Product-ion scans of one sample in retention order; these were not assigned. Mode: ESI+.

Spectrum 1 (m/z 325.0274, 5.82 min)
{122.0673 (int. 8) 143.9394 (int. 8) 145.9377 (int. 9) 171.9335 (int. 100) 172.9363 (int. 5) 173.9313 (int. 90) 188.9596 (int. 10) 190.9572 (int. 8) 215.0969 (int. 7) 216.0416 (int. 8) 227.0970 (int. 8) 229.1117 (int. 8) 241.1119 (int. 11) 258.1386 (int. 5)}

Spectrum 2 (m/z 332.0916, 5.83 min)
{100.1090 (int. 32) 120.0518 (int. 6) 128.1143 (int. 7) 137.0780 (int. 6) 142.1299 (int. 8) 143.9395 (int. 9) 145.9370 (int. 8) 159.1551 (int. 22) 163.0675 (int. 8) 171.9334 (int. 100) 173.9313 (int. 81) 188.9592 (int. 9) 190.9577 (int. 7) 330.0812 (int. 37)}

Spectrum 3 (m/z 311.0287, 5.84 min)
{122.0673 (int. 13) 143.9393 (int. 11) 145.9373 (int. 11) 148.0819 (int. 13) 171.9331 (int. 100) 173.9310 (int. 98) 188.9591 (int. 9) 190.9570 (int. 9) 201.1064 (int. 11) 217.0419 (int. 9) 231.1272 (int. 19) 241.1111 (int. 11) 243.1264 (int. 17) 260.1526 (int. 14)}

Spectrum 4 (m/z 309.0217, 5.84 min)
{122.0670 (int. 10) 143.9393 (int. 10) 145.9373 (int. 7) 148.0816 (int. 10) 171.9332 (int. 100) 173.9311 (int. 71) 188.9594 (int. 9) 201.1064 (int. 8) 216.0415 (int. 9) 229.1115 (int. 7) 231.1272 (int. 16) 241.1112 (int. 11) 243.1269 (int. 14) 260.1528 (int. 12)}

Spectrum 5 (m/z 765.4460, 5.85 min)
{112.0838 (int. 30) 122.0675 (int. 55) 266.1406 (int. 66) 268.1564 (int. 41) 337.2119 (int. 43) 365.2056 (int. 100) 366.2092 (int. 24) 389.9246 (int. 39) 399.1926 (int. 28) 496.2421 (int. 51) 626.3484 (int. 31) 723.3972 (int. 24) 737.4240 (int. 35) 748.3934 (int. 32)}

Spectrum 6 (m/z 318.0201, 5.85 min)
{120.0520 (int. 10) 122.0673 (int. 14) 136.0462 (int. 7) 137.0535 (int. 7) 137.0778 (int. 12) 138.0617 (int. 6) 143.9396 (int. 12) 145.9375 (int. 11) 148.0819 (int. 8) 171.9333 (int. 97) 173.9311 (int. 100) 188.9592 (int. 10) 190.9574 (int. 9) 245.1060 (int. 7)}

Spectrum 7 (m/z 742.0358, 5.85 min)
{120.0517 (int. 29) 122.0673 (int. 14) 137.0776 (int. 100) 165.1078 (int. 11) 243.0463 (int. 9) 245.0618 (int. 77) 262.0881 (int. 14) 308.0037 (int. 27) 310.0016 (int. 26) 364.1072 (int. 11) 381.1327 (int. 13) 433.0139 (int. 36) 435.0122 (int. 35) 740.0098 (int. 27)}

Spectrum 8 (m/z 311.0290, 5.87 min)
{122.0673 (int. 12) 143.9394 (int. 11) 145.9372 (int. 11) 148.0818 (int. 14) 171.9332 (int. 98) 173.9311 (int. 100) 188.9592 (int. 8) 201.1064 (int. 10) 216.0416 (int. 8) 217.0417 (int. 8) 231.1273 (int. 19) 241.1112 (int. 9) 243.1268 (int. 17) 260.1530 (int. 13)}

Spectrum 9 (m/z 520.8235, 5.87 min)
{70.0633 (int. 88) 86.0941 (int. 36) 112.0835 (int. 18) 136.0712 (int. 76) 137.0759 (int. 12) 183.1426 (int. 23) 212.1333 (int. 11) 254.1531 (int. 16) 323.9982 (int. 22) 387.1866 (int. 15) 505.2426 (int. 16) 510.2332 (int. 26) 510.7346 (int. 16) 519.2376 (int. 100)}

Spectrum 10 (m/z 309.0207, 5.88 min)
{122.0673 (int. 9) 143.9395 (int. 10) 145.9373 (int. 7) 148.0818 (int. 12) 171.9333 (int. 100) 173.9312 (int. 71) 188.9594 (int. 8) 190.9572 (int. 6) 201.1065 (int. 8) 216.0418 (int. 9) 231.1273 (int. 14) 241.1113 (int. 9) 243.1268 (int. 13) 260.1527 (int. 11)}

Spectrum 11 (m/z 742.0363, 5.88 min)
{120.0518 (int. 26) 122.0676 (int. 31) 137.0775 (int. 100) 243.0462 (int. 21) 245.0619 (int. 79) 262.0880 (int. 16) 308.0034 (int. 24) 310.0024 (int. 27) 352.1073 (int. 11) 364.1068 (int. 22) 381.1327 (int. 31) 433.0136 (int. 35) 435.0122 (int. 34) 740.0090 (int. 44)}

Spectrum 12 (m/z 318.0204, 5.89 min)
{120.0517 (int. 10) 122.0671 (int. 11) 137.0777 (int. 10) 143.9394 (int. 11) 145.9375 (int. 10) 148.0820 (int. 5) 171.9335 (int. 99) 172.9357 (int. 6) 173.9313 (int. 100) 188.9596 (int. 9) 190.9572 (int. 10) 215.0866 (int. 6) 245.1063 (int. 7) 257.1057 (int. 11)}

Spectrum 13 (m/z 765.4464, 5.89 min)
{112.0836 (int. 25) 266.1413 (int. 65) 268.1567 (int. 45) 337.2124 (int. 41) 365.2061 (int. 100) 366.2093 (int. 20) 399.1934 (int. 24) 496.2431 (int. 59) 609.3236 (int. 27) 626.3491 (int. 35) 720.3992 (int. 24) 723.3984 (int. 27) 737.4247 (int. 45) 748.3934 (int. 40)}

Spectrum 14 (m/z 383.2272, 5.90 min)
{70.0635 (int. 72) 72.0790 (int. 83) 86.0942 (int. 33) 104.0497 (int. 100) 112.0835 (int. 37) 122.0673 (int. 30) 169.0919 (int. 27) 171.9334 (int. 40) 173.9315 (int. 55) 253.1574 (int. 63) 333.6810 (int. 29) 334.6882 (int. 35) 369.2167 (int. 29) 381.3140 (int. 29)}

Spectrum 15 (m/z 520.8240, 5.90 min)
{70.0636 (int. 100) 86.0943 (int. 46) 112.0834 (int. 24) 136.0715 (int. 39) 171.9332 (int. 17) 173.9316 (int. 14) 183.1426 (int. 27) 212.1326 (int. 14) 237.1241 (int. 13) 254.1530 (int. 22) 323.9983 (int. 41) 358.7017 (int. 18) 510.2359 (int. 16) 519.2391 (int. 56)}

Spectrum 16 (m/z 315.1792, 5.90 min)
{120.0517 (int. 6) 122.0672 (int. 9) 137.0782 (int. 6) 143.9397 (int. 10) 145.9374 (int. 9) 163.0673 (int. 19) 171.9336 (int. 100) 173.9312 (int. 68) 174.9341 (int. 8) 188.9593 (int. 9) 215.0872 (int. 6) 239.1175 (int. 7) 245.1070 (int. 7) 257.1061 (int. 10)}

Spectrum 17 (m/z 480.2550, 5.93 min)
{70.0634 (int. 90) 110.0677 (int. 89) 120.0516 (int. 50) 125.0675 (int. 35) 126.0625 (int. 53) 137.0777 (int. 54) 138.0618 (int. 38) 152.0774 (int. 44) 159.0862 (int. 53) 171.9336 (int. 78) 173.9313 (int. 100) 417.9364 (int. 40) 466.2407 (int. 64) 466.7421 (int. 36)}

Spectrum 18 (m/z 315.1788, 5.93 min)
{120.0521 (int. 6) 122.0674 (int. 9) 137.0779 (int. 7) 143.9397 (int. 9) 145.9379 (int. 8) 148.0821 (int. 6) 163.0675 (int. 13) 171.9334 (int. 100) 173.9315 (int. 68) 174.9343 (int. 8) 188.9595 (int. 11) 215.0862 (int. 5) 245.1059 (int. 8) 257.1069 (int. 11)}

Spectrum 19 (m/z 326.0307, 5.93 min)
{122.0676 (int. 8) 143.9397 (int. 8) 145.9376 (int. 8) 171.9335 (int. 100) 173.9313 (int. 94) 174.9339 (int. 6) 188.9597 (int. 9) 190.9571 (int. 10) 199.0907 (int. 7) 215.0969 (int. 7) 216.0411 (int. 7) 217.0424 (int. 6) 231.1270 (int. 6) 241.1115 (int. 14)}

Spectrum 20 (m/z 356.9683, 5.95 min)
{120.0515 (int. 36) 122.0671 (int. 29) 137.0776 (int. 15) 146.0601 (int. 41) 162.0721 (int. 23) 166.0558 (int. 19) 171.9334 (int. 64) 173.9314 (int. 59) 222.0246 (int. 62) 223.0234 (int. 63) 249.8412 (int. 48) 251.8391 (int. 100) 253.8368 (int. 49) 268.8655 (int. 29)}

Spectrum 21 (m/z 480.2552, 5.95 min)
{70.0636 (int. 63) 110.0671 (int. 51) 120.0517 (int. 43) 126.0624 (int. 38) 137.0773 (int. 48) 138.0616 (int. 51) 148.0818 (int. 22) 152.0771 (int. 47) 159.0861 (int. 34) 171.9334 (int. 100) 173.9314 (int. 94) 417.9367 (int. 51) 466.2405 (int. 47) 466.7408 (int. 27)}

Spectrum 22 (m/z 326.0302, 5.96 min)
{122.0675 (int. 7) 143.9395 (int. 9) 145.9372 (int. 9) 171.9334 (int. 96) 172.9364 (int. 6) 173.9312 (int. 100) 174.9342 (int. 6) 188.9591 (int. 8) 190.9572 (int. 8) 199.0910 (int. 6) 216.1165 (int. 9) 227.0959 (int. 6) 241.1113 (int. 15) 258.1370 (int. 6)}

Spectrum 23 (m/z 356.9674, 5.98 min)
{120.0515 (int. 35) 122.0671 (int. 21) 146.0597 (int. 48) 150.0718 (int. 20) 162.0715 (int. 24) 166.0554 (int. 29) 171.9331 (int. 83) 173.9310 (int. 85) 222.0245 (int. 68) 223.0235 (int. 59) 249.8407 (int. 48) 251.8387 (int. 100) 253.8365 (int. 46) 268.8650 (int. 29)}

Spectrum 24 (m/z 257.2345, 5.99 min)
{72.0793 (int. 37) 97.0729 (int. 24) 114.0987 (int. 80) 127.1073 (int. 92) 197.1932 (int. 32) 198.1785 (int. 100) 240.1987 (int. 71) 255.1810 (int. 28)}

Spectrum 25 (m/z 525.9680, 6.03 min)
{138.0611 (int. 9) 141.0604 (int. 7) 148.0814 (int. 11) 171.9331 (int. 11) 173.9303 (int. 8) 202.0772 (int. 18) 245.0810 (int. 15) 246.0892 (int. 21) 294.9722 (int. 18) 296.9689 (int. 15) 323.9969 (int. 100) 325.0006 (int. 16) 325.9947 (int. 94) 326.9973 (int. 11)}

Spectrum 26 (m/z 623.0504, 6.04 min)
{84.0532 (int. 8) 122.0673 (int. 8) 148.0816 (int. 100) 149.0846 (int. 12) 160.0812 (int. 30) 177.1071 (int. 8) 201.1062 (int. 6) 231.1271 (int. 7) 243.1265 (int. 8) 248.1531 (int. 7) 260.1525 (int. 9) 450.1028 (int. 6) 620.0317 (int. 8) 621.0272 (int. 69)}

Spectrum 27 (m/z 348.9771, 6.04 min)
{121.0590 (int. 29) 134.0663 (int. 15) 171.9330 (int. 97) 173.9309 (int. 100) 199.0904 (int. 17) 215.0344 (int. 15) 216.0339 (int. 18) 217.1120 (int. 26) 229.1111 (int. 43) 241.1111 (int. 49) 249.8407 (int. 25) 251.8384 (int. 51) 253.8368 (int. 21) 258.1369 (int. 17)}

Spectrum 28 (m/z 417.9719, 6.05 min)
{110.0674 (int. 26) 136.0817 (int. 3) 137.0898 (int. 2) 138.0974 (int. 4) 167.1230 (int. 100) 168.1256 (int. 8) 169.1387 (int. 16) 171.9330 (int. 4) 173.9310 (int. 3) 415.9569 (int. 4)}

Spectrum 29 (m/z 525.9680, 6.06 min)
{138.0611 (int. 17) 141.0614 (int. 9) 148.0821 (int. 21) 171.9328 (int. 13) 173.9306 (int. 17) 202.0771 (int. 17) 245.0812 (int. 13) 246.0894 (int. 41) 294.9716 (int. 20) 296.9698 (int. 15) 323.9973 (int. 100) 324.9993 (int. 13) 325.9955 (int. 96) 326.9968 (int. 11)}

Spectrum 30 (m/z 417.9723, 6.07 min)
{96.0776 (int. 3) 110.0674 (int. 26) 136.0822 (int. 4) 137.0895 (int. 3) 138.0975 (int. 6) 167.1230 (int. 100) 168.1259 (int. 10) 169.1386 (int. 25) 171.9328 (int. 4) 173.9310 (int. 4) 415.9565 (int. 4)}

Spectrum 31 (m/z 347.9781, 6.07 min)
{115.0595 (int. 17) 121.0593 (int. 31) 171.9331 (int. 100) 173.9308 (int. 95) 199.0911 (int. 19) 215.0350 (int. 18) 216.0337 (int. 16) 217.1122 (int. 29) 229.1115 (int. 45) 241.1109 (int. 50) 249.8407 (int. 31) 251.8387 (int. 59) 253.8367 (int. 21) 258.1365 (int. 20)}

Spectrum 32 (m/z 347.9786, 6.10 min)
{115.0596 (int. 18) 121.0593 (int. 36) 171.9331 (int. 100) 173.9309 (int. 85) 199.0912 (int. 19) 215.0347 (int. 19) 217.1119 (int. 27) 229.1114 (int. 49) 241.1111 (int. 59) 249.8411 (int. 29) 251.8386 (int. 60) 253.8369 (int. 22) 254.9882 (int. 18) 258.1366 (int. 21)}

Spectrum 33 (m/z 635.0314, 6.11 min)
{122.0673 (int. 36) 137.0774 (int. 17) 162.0966 (int. 20) 172.0809 (int. 14) 198.0594 (int. 15) 203.0854 (int. 20) 215.0851 (int. 100) 216.0881 (int. 15) 245.1053 (int. 21) 257.1055 (int. 59) 274.1317 (int. 15) 445.0565 (int. 36) 447.0560 (int. 31) 633.0049 (int. 36)}

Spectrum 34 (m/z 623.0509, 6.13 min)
{84.0532 (int. 6) 122.0672 (int. 7) 148.0816 (int. 100) 149.0845 (int. 11) 160.0813 (int. 28) 177.1069 (int. 7) 201.1061 (int. 5) 231.1274 (int. 6) 243.1268 (int. 8) 248.1532 (int. 7) 260.1526 (int. 8) 450.1022 (int. 5) 620.0322 (int. 8) 621.0276 (int. 72)}

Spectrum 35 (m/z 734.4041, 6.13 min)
{110.0676 (int. 100) 137.0778 (int. 21) 201.0982 (int. 18) 223.1476 (int. 63) 229.0922 (int. 50) 245.0617 (int. 13) 251.1412 (int. 72) 304.1666 (int. 22) 322.1765 (int. 31) 342.1736 (int. 21) 393.2103 (int. 28) 410.1712 (int. 17) 451.2344 (int. 18) 479.2265 (int. 31)}

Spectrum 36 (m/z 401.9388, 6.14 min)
{110.0677 (int. 28) 136.0458 (int. 97) 149.0769 (int. 82) 151.0924 (int. 24) 153.0718 (int. 99) 171.9332 (int. 47) 173.9311 (int. 38) 182.9483 (int. 21) 251.8387 (int. 22) 259.9602 (int. 27) 321.0108 (int. 50) 323.0091 (int. 45) 386.8603 (int. 22) 399.9263 (int. 100)}

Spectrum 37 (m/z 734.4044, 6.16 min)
{110.0679 (int. 100) 137.0775 (int. 17) 201.0999 (int. 18) 223.1481 (int. 49) 229.0929 (int. 48) 245.0620 (int. 13) 251.1415 (int. 76) 304.1671 (int. 18) 322.1764 (int. 31) 342.1726 (int. 16) 393.2111 (int. 27) 410.1715 (int. 13) 451.2332 (int. 16) 479.2274 (int. 27)}

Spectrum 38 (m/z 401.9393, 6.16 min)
{110.0677 (int. 26) 111.0754 (int. 17) 136.0460 (int. 43) 149.0772 (int. 68) 151.0929 (int. 19) 153.0719 (int. 47) 171.9336 (int. 20) 173.9311 (int. 17) 182.9493 (int. 21) 210.9429 (int. 16) 242.0961 (int. 19) 321.0108 (int. 47) 323.0090 (int. 51) 399.9270 (int. 100)}

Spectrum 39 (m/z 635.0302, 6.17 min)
{122.0674 (int. 18) 189.1070 (int. 10) 198.0596 (int. 15) 203.0858 (int. 22) 215.0855 (int. 100) 216.0881 (int. 13) 232.1114 (int. 11) 240.0800 (int. 10) 245.1063 (int. 11) 257.1058 (int. 48) 274.1321 (int. 12) 445.0574 (int. 27) 447.0563 (int. 26) 633.0071 (int. 25)}

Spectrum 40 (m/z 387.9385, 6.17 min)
{80.0475 (int. 11) 96.0531 (int. 13) 110.0681 (int. 16) 122.0674 (int. 100) 123.0700 (int. 5) 138.0614 (int. 4) 139.0935 (int. 9) 171.9338 (int. 25) 173.9314 (int. 22) 249.8413 (int. 4) 249.9654 (int. 6) 251.8394 (int. 8) 328.8817 (int. 5) 330.8794 (int. 7)}

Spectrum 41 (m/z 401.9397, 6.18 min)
{110.0685 (int. 34) 136.0470 (int. 42) 149.0781 (int. 92) 151.0936 (int. 25) 153.0729 (int. 34) 171.9346 (int. 23) 182.9500 (int. 27) 184.9484 (int. 23) 210.9443 (int. 26) 212.9420 (int. 24) 242.0972 (int. 24) 321.0126 (int. 52) 323.0111 (int. 62) 399.9290 (int. 100)}

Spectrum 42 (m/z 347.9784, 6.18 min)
{115.0605 (int. 19) 121.0602 (int. 34) 134.0676 (int. 17) 171.9344 (int. 100) 173.9323 (int. 86) 199.0921 (int. 20) 215.0367 (int. 19) 217.1135 (int. 34) 229.1133 (int. 54) 241.1129 (int. 62) 249.8426 (int. 34) 251.8408 (int. 63) 253.8387 (int. 25) 258.1394 (int. 23)}

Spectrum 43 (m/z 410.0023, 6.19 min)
{86.0946 (int. 4) 100.1097 (int. 70) 101.1129 (int. 4) 111.0894 (int. 3) 128.1151 (int. 20) 142.1300 (int. 11) 159.1559 (int. 100) 160.1591 (int. 6) 171.9344 (int. 9) 173.9327 (int. 9) 251.8407 (int. 3) 407.9914 (int. 25)}

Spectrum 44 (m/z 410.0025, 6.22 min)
{86.0956 (int. 4) 100.1109 (int. 80) 101.1141 (int. 5) 111.0905 (int. 3) 128.1164 (int. 19) 137.0796 (int. 3) 142.1319 (int. 13) 159.1580 (int. 100) 160.1604 (int. 7) 171.9368 (int. 14) 173.9344 (int. 15) 251.8434 (int. 4) 253.8414 (int. 3) 407.9966 (int. 25)}

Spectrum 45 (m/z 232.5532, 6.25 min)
{96.0812 (int. 31) 223.1917 (int. 45) 230.1993 (int. 100)}

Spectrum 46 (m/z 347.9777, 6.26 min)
{115.0636 (int. 16) 121.0636 (int. 29) 134.0713 (int. 15) 146.0716 (int. 14) 171.9393 (int. 100) 173.9372 (int. 85) 199.0978 (int. 18) 217.1198 (int. 23) 229.1198 (int. 39) 241.1195 (int. 51) 249.8501 (int. 36) 251.8479 (int. 67) 253.8456 (int. 21) 258.1464 (int. 20)}

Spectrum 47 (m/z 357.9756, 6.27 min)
{120.0556 (int. 12) 122.0714 (int. 31) 136.0508 (int. 18) 153.0772 (int. 11) 171.9393 (int. 100) 173.9373 (int. 98) 217.1187 (int. 11) 245.1157 (int. 10) 249.8494 (int. 27) 251.8479 (int. 57) 253.8456 (int. 28) 257.1141 (int. 10) 349.1173 (int. 14) 350.1159 (int. 11)}

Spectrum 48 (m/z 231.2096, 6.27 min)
{96.0816 (int. 5) 109.1030 (int. 3) 209.1951 (int. 4) 223.1936 (int. 10) 224.2005 (int. 4) 231.2088 (int. 100)}

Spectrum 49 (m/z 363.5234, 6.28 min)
{121.0642 (int. 19) 137.0821 (int. 20) 163.0979 (int. 8) 171.9393 (int. 100) 173.9374 (int. 99) 188.9659 (int. 12) 190.9634 (int. 11) 215.1042 (int. 28) 227.1041 (int. 12) 229.1195 (int. 8) 241.1195 (int. 15) 249.8495 (int. 19) 251.8479 (int. 33) 253.8456 (int. 12)}

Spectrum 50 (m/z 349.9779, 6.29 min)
{115.0644 (int. 13) 121.0645 (int. 26) 122.0724 (int. 15) 171.9405 (int. 100) 173.9384 (int. 96) 199.0992 (int. 18) 217.1218 (int. 16) 229.1215 (int. 31) 231.1373 (int. 14) 241.1214 (int. 44) 249.8517 (int. 30) 251.8495 (int. 60) 253.8475 (int. 31) 258.1482 (int. 20)}

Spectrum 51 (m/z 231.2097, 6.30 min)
{96.0819 (int. 7) 109.1029 (int. 3) 208.2075 (int. 2) 209.1976 (int. 4) 210.1870 (int. 3) 223.1945 (int. 11) 224.2026 (int. 2) 231.2101 (int. 100)}

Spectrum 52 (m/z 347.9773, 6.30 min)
{121.0644 (int. 24) 171.9406 (int. 100) 173.9383 (int. 81) 188.9674 (int. 13) 190.9653 (int. 12) 199.0993 (int. 13) 217.1209 (int. 17) 229.1214 (int. 28) 231.1369 (int. 12) 241.1213 (int. 42) 249.8519 (int. 33) 251.8495 (int. 61) 253.8472 (int. 20) 258.1479 (int. 22)}

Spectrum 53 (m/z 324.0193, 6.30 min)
{143.9453 (int. 12) 145.9432 (int. 9) 171.9405 (int. 99) 172.9438 (int. 5) 173.9385 (int. 100) 188.9674 (int. 4) 223.0426 (int. 4) 227.1050 (int. 9) 237.0902 (int. 5) 242.0927 (int. 20) 254.1169 (int. 8) 257.1161 (int. 15) 271.1439 (int. 8) 286.1429 (int. 5)}

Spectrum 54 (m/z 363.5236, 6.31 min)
{121.0646 (int. 20) 137.0829 (int. 25) 171.9405 (int. 100) 173.0833 (int. 9) 173.9386 (int. 88) 188.9674 (int. 11) 190.9650 (int. 12) 199.0992 (int. 11) 215.1056 (int. 24) 229.1211 (int. 8) 241.1220 (int. 15) 249.8518 (int. 16) 251.8497 (int. 31) 253.8475 (int. 9)}

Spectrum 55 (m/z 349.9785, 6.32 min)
{121.0648 (int. 24) 122.0727 (int. 14) 148.0884 (int. 11) 171.9410 (int. 100) 173.9390 (int. 92) 199.0995 (int. 17) 217.1215 (int. 14) 229.1219 (int. 23) 231.1378 (int. 14) 241.1220 (int. 36) 249.8524 (int. 30) 251.8503 (int. 66) 253.8483 (int. 29) 258.1491 (int. 20)}

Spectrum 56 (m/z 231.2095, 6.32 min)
{95.0870 (int. 1) 96.0823 (int. 5) 109.1021 (int. 2) 127.1135 (int. 1) 194.1913 (int. 1) 209.1971 (int. 2) 223.1943 (int. 5) 224.2029 (int. 3) 231.2107 (int. 100)}

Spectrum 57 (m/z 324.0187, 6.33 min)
{143.9459 (int. 11) 145.9436 (int. 9) 171.9411 (int. 100) 172.9438 (int. 6) 173.9389 (int. 88) 174.9422 (int. 5) 223.0426 (int. 4) 224.0429 (int. 4) 227.1061 (int. 7) 237.0907 (int. 5) 242.0938 (int. 18) 254.1177 (int. 8) 257.1172 (int. 13) 271.1447 (int. 7)}

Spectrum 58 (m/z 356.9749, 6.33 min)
{110.0728 (int. 11) 120.0569 (int. 11) 122.0731 (int. 29) 136.0518 (int. 15) 137.0836 (int. 10) 143.9462 (int. 11) 153.0787 (int. 13) 171.9410 (int. 97) 173.9389 (int. 100) 245.1174 (int. 13) 249.8523 (int. 31) 251.8504 (int. 52) 253.8480 (int. 25) 257.1172 (int. 12)}

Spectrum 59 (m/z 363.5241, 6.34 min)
{121.0648 (int. 21) 137.0834 (int. 27) 143.9456 (int. 8) 171.9409 (int. 100) 173.9390 (int. 82) 188.9680 (int. 11) 190.9655 (int. 11) 199.1007 (int. 8) 215.1064 (int. 21) 227.1065 (int. 8) 241.1221 (int. 13) 249.8527 (int. 16) 251.8502 (int. 33) 253.8479 (int. 12)}

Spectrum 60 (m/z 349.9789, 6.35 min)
{121.0643 (int. 23) 122.0724 (int. 13) 148.0881 (int. 13) 171.9404 (int. 91) 173.9382 (int. 100) 199.0989 (int. 13) 215.1056 (int. 11) 229.1207 (int. 19) 231.1366 (int. 13) 241.1212 (int. 31) 249.8513 (int. 30) 251.8493 (int. 59) 253.8473 (int. 27) 258.1485 (int. 20)}

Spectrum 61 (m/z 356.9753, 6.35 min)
{120.0567 (int. 11) 122.0726 (int. 31) 136.0511 (int. 13) 137.0827 (int. 10) 153.0784 (int. 10) 171.9404 (int. 100) 173.9385 (int. 91) 190.9647 (int. 13) 215.0953 (int. 10) 245.1161 (int. 14) 249.8514 (int. 26) 251.8489 (int. 55) 253.8476 (int. 28) 257.1157 (int. 18)}

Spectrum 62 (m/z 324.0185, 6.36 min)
{143.9454 (int. 11) 145.9433 (int. 8) 171.9405 (int. 95) 172.9439 (int. 5) 173.9385 (int. 100) 174.9415 (int. 6) 224.0418 (int. 4) 227.1056 (int. 8) 237.0898 (int. 5) 242.0928 (int. 19) 254.1158 (int. 7) 257.1165 (int. 14) 271.1443 (int. 7) 286.1426 (int. 4)}

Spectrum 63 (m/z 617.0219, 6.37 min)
{122.0726 (int. 18) 199.0993 (int. 9) 225.0788 (int. 10) 227.1056 (int. 25) 239.1056 (int. 100) 240.1078 (int. 14) 242.1051 (int. 38) 256.1325 (int. 44) 427.0650 (int. 15) 429.0650 (int. 14) 430.0653 (int. 39) 432.0633 (int. 19) 615.0256 (int. 25) 617.0234 (int. 54)}

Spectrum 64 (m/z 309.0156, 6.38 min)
{122.0722 (int. 7) 143.9448 (int. 11) 145.9428 (int. 10) 148.0879 (int. 11) 171.9401 (int. 100) 172.9430 (int. 5) 173.9380 (int. 81) 174.9410 (int. 4) 227.1052 (int. 28) 229.1200 (int. 9) 239.1056 (int. 8) 241.1206 (int. 8) 256.1317 (int. 9) 258.1467 (int. 4)}

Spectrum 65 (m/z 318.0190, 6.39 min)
{120.0560 (int. 5) 122.0722 (int. 9) 137.0831 (int. 5) 143.9456 (int. 11) 145.9430 (int. 11) 171.9401 (int. 96) 172.9439 (int. 7) 173.9382 (int. 100) 188.9664 (int. 8) 190.9647 (int. 9) 215.0950 (int. 8) 245.1152 (int. 6) 257.1161 (int. 10) 274.1423 (int. 6)}

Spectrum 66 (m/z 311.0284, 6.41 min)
{121.0637 (int. 5) 122.0718 (int. 11) 143.9448 (int. 13) 145.9426 (int. 13) 148.0871 (int. 18) 171.9396 (int. 90) 172.9443 (int. 5) 173.9376 (int. 100) 174.9404 (int. 7) 227.1046 (int. 18) 229.1202 (int. 8) 239.1035 (int. 6) 241.1205 (int. 7) 256.1316 (int. 5)}

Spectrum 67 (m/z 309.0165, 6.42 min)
{122.0719 (int. 10) 143.9448 (int. 12) 145.9430 (int. 11) 148.0871 (int. 12) 171.9397 (int. 100) 172.9429 (int. 6) 173.9377 (int. 82) 188.9667 (int. 6) 190.9648 (int. 5) 227.1050 (int. 15) 229.1201 (int. 9) 239.1042 (int. 7) 241.1204 (int. 8) 256.1307 (int. 9)}

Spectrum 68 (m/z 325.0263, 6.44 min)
{138.0666 (int. 4) 143.9444 (int. 12) 145.9427 (int. 11) 171.9395 (int. 98) 172.9428 (int. 4) 173.9375 (int. 100) 174.9408 (int. 6) 188.0809 (int. 13) 189.0855 (int. 3) 202.0852 (int. 4) 227.1041 (int. 7) 229.1097 (int. 5) 239.1036 (int. 4) 254.1136 (int. 3)}

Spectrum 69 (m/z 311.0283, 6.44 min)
{122.0715 (int. 13) 143.9446 (int. 10) 145.9429 (int. 10) 148.0872 (int. 14) 171.9395 (int. 91) 172.9425 (int. 6) 173.9372 (int. 100) 174.9401 (int. 6) 188.9665 (int. 6) 227.1041 (int. 10) 229.1201 (int. 7) 239.1043 (int. 5) 241.1202 (int. 8) 256.1304 (int. 6)}

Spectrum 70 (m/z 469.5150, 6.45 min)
{120.0560 (int. 23) 122.0715 (int. 14) 137.0827 (int. 38) 171.9395 (int. 100) 173.9373 (int. 92) 188.9663 (int. 22) 190.9645 (int. 19) 227.1047 (int. 14) 239.1046 (int. 22) 246.0988 (int. 20) 251.8482 (int. 13) 324.0099 (int. 18) 326.0077 (int. 17) 377.0374 (int. 10)}

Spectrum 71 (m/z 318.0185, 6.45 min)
{120.0561 (int. 6) 122.0713 (int. 9) 124.0872 (int. 9) 137.0833 (int. 6) 143.9446 (int. 11) 145.9427 (int. 12) 171.9395 (int. 100) 172.9433 (int. 7) 173.9376 (int. 99) 188.9665 (int. 7) 190.9636 (int. 8) 215.0941 (int. 9) 257.1146 (int. 10) 274.1416 (int. 6)}

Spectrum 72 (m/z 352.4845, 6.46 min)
{145.9425 (int. 10) 148.0871 (int. 39) 171.9394 (int. 65) 173.9372 (int. 100) 189.1135 (int. 11) 201.1136 (int. 12) 223.8534 (int. 9) 231.1359 (int. 10) 249.8500 (int. 14) 251.8478 (int. 65) 253.8460 (int. 39) 260.1620 (int. 11) 277.1887 (int. 11) 303.1679 (int. 14)}

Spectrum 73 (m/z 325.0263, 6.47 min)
{138.0670 (int. 4) 143.9449 (int. 10) 145.9424 (int. 8) 171.9395 (int. 100) 172.9418 (int. 4) 173.9374 (int. 96) 174.9414 (int. 5) 188.0803 (int. 12) 190.9634 (int. 4) 202.0845 (int. 3) 227.1036 (int. 6) 229.1111 (int. 4) 239.1042 (int. 4) 254.1142 (int. 6)}

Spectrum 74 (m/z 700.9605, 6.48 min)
{148.0871 (int. 100) 149.0900 (int. 9) 160.0872 (int. 23) 177.1137 (int. 9) 218.1398 (int. 9) 231.1358 (int. 8) 243.1357 (int. 8) 248.1616 (int. 9) 260.1621 (int. 16) 277.1889 (int. 14) 448.1196 (int. 10) 450.1181 (int. 12) 698.9604 (int. 46) 700.9587 (int. 47)}

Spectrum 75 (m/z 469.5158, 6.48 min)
{110.0715 (int. 10) 120.0561 (int. 12) 122.0716 (int. 17) 137.0825 (int. 36) 171.9393 (int. 100) 173.9371 (int. 84) 188.9659 (int. 21) 190.9640 (int. 16) 227.1042 (int. 12) 239.1042 (int. 22) 246.0991 (int. 14) 251.8477 (int. 11) 324.0089 (int. 19) 326.0074 (int. 14)}

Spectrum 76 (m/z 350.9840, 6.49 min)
{143.9444 (int. 10) 145.9424 (int. 9) 148.0871 (int. 47) 171.9392 (int. 97) 173.9372 (int. 100) 189.1136 (int. 13) 201.1134 (int. 13) 231.1353 (int. 12) 249.8497 (int. 34) 251.8476 (int. 68) 253.8457 (int. 34) 260.1621 (int. 13) 277.1885 (int. 12) 303.1674 (int. 17)}

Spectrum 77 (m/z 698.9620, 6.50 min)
{148.0870 (int. 100) 149.0899 (int. 8) 160.0869 (int. 27) 177.1139 (int. 8) 218.1403 (int. 9) 231.1351 (int. 7) 243.1346 (int. 8) 248.1615 (int. 9) 260.1617 (int. 16) 277.1879 (int. 15) 448.1199 (int. 14) 450.1179 (int. 11) 696.9611 (int. 16) 698.9595 (int. 54)}

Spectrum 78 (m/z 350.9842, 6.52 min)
{143.9446 (int. 10) 145.9426 (int. 9) 148.0871 (int. 46) 171.9393 (int. 97) 173.9372 (int. 100) 189.1134 (int. 14) 201.1135 (int. 14) 231.1354 (int. 12) 249.8499 (int. 32) 251.8477 (int. 65) 253.8458 (int. 33) 260.1620 (int. 13) 277.1884 (int. 12) 303.1677 (int. 19)}

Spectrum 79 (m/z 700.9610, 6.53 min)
{84.0562 (int. 7) 148.0870 (int. 100) 149.0902 (int. 9) 160.0874 (int. 25) 177.1136 (int. 8) 201.1139 (int. 8) 218.1404 (int. 10) 248.1618 (int. 8) 260.1622 (int. 14) 277.1886 (int. 14) 448.1211 (int. 10) 450.1187 (int. 11) 698.9605 (int. 45) 700.9587 (int. 50)}

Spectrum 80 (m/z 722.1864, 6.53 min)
{148.0871 (int. 100) 160.0876 (int. 26) 245.1284 (int. 15) 359.1711 (int. 26) 446.2039 (int. 20) 448.1204 (int. 46) 450.1187 (int. 40) 630.3250 (int. 24) 696.9629 (int. 26) 698.9606 (int. 83) 699.9644 (int. 24) 700.9595 (int. 94) 701.9619 (int. 25) 702.9556 (int. 30)}

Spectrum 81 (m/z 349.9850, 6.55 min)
{143.9446 (int. 10) 145.9426 (int. 10) 148.0872 (int. 46) 171.9394 (int. 100) 173.9374 (int. 97) 189.1136 (int. 14) 201.1136 (int. 13) 231.1354 (int. 12) 249.8500 (int. 31) 251.8478 (int. 64) 253.8459 (int. 30) 260.1624 (int. 12) 277.1887 (int. 12) 303.1681 (int. 18)}

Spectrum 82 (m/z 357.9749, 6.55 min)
{129.0609 (int. 15) 171.9393 (int. 96) 173.9373 (int. 100) 177.0884 (int. 33) 188.9660 (int. 14) 189.1133 (int. 17) 207.0988 (int. 28) 215.0928 (int. 37) 249.8503 (int. 30) 251.8480 (int. 70) 253.8453 (int. 30) 257.1147 (int. 29) 274.1411 (int. 20) 283.1517 (int. 14)}

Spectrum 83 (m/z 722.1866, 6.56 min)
{148.0870 (int. 89) 160.0867 (int. 22) 245.1287 (int. 17) 359.1717 (int. 31) 446.2032 (int. 24) 448.1202 (int. 46) 450.1183 (int. 45) 630.3243 (int. 24) 696.9611 (int. 32) 698.9604 (int. 91) 699.9628 (int. 27) 700.9586 (int. 100) 701.9606 (int. 28) 702.9570 (int. 30)}

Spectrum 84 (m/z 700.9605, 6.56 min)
{148.0871 (int. 100) 149.0896 (int. 9) 160.0871 (int. 27) 177.1141 (int. 9) 218.1402 (int. 10) 231.1351 (int. 8) 243.1355 (int. 8) 248.1618 (int. 9) 260.1620 (int. 14) 277.1885 (int. 14) 448.1229 (int. 9) 450.1190 (int. 10) 698.9609 (int. 44) 700.9593 (int. 49)}

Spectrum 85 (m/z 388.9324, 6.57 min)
{121.0637 (int. 4) 122.0716 (int. 13) 171.9391 (int. 6) 173.9371 (int. 5) 177.0882 (int. 100) 207.0990 (int. 41) 229.1193 (int. 6) 241.1196 (int. 5) 249.8497 (int. 8) 251.8475 (int. 17) 253.8461 (int. 8) 254.9967 (int. 6) 283.1514 (int. 68) 359.2037 (int. 19)}

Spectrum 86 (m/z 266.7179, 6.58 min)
{91.0545 (int. 5) 107.0863 (int. 6) 174.1275 (int. 33) 175.1310 (int. 4) 266.7162 (int. 100)}

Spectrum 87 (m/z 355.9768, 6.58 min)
{129.0607 (int. 14) 171.9393 (int. 100) 173.9371 (int. 90) 177.0884 (int. 25) 189.1135 (int. 17) 203.0928 (int. 13) 207.0981 (int. 20) 215.0927 (int. 36) 249.8497 (int. 35) 251.8475 (int. 65) 253.8456 (int. 27) 257.1143 (int. 31) 274.1411 (int. 16) 283.1515 (int. 12)}

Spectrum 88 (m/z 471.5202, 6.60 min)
{110.0715 (int. 100) 120.0562 (int. 8) 122.0710 (int. 11) 137.0821 (int. 20) 138.0664 (int. 10) 171.9393 (int. 65) 173.9370 (int. 56) 188.9651 (int. 12) 190.9640 (int. 6) 217.1198 (int. 6) 241.1192 (int. 8) 324.0090 (int. 9) 326.0076 (int. 6) 471.5178 (int. 9)}

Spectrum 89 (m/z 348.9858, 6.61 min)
{143.9446 (int. 8) 145.9419 (int. 7) 148.0869 (int. 39) 171.9390 (int. 100) 173.9372 (int. 84) 189.1135 (int. 13) 201.1136 (int. 13) 231.1348 (int. 11) 249.8495 (int. 29) 251.8473 (int. 61) 253.8453 (int. 23) 260.1612 (int. 11) 277.1884 (int. 12) 303.1673 (int. 18)}

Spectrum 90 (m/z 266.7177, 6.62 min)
{174.1275 (int. 31) 266.7163 (int. 100)}

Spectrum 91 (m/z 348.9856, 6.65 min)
{143.9444 (int. 8) 148.0866 (int. 35) 171.9389 (int. 100) 173.9369 (int. 87) 189.1130 (int. 11) 201.1129 (int. 10) 223.8524 (int. 7) 231.1347 (int. 11) 249.8495 (int. 29) 251.8475 (int. 55) 253.8451 (int. 22) 260.1612 (int. 11) 277.1874 (int. 11) 303.1670 (int. 17)}

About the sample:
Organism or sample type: Axinella (sponge)
Material: frozen sponge tissue
Setting: Solomon Islands
Extract: dichloromethane-methanol (1:1)
Method: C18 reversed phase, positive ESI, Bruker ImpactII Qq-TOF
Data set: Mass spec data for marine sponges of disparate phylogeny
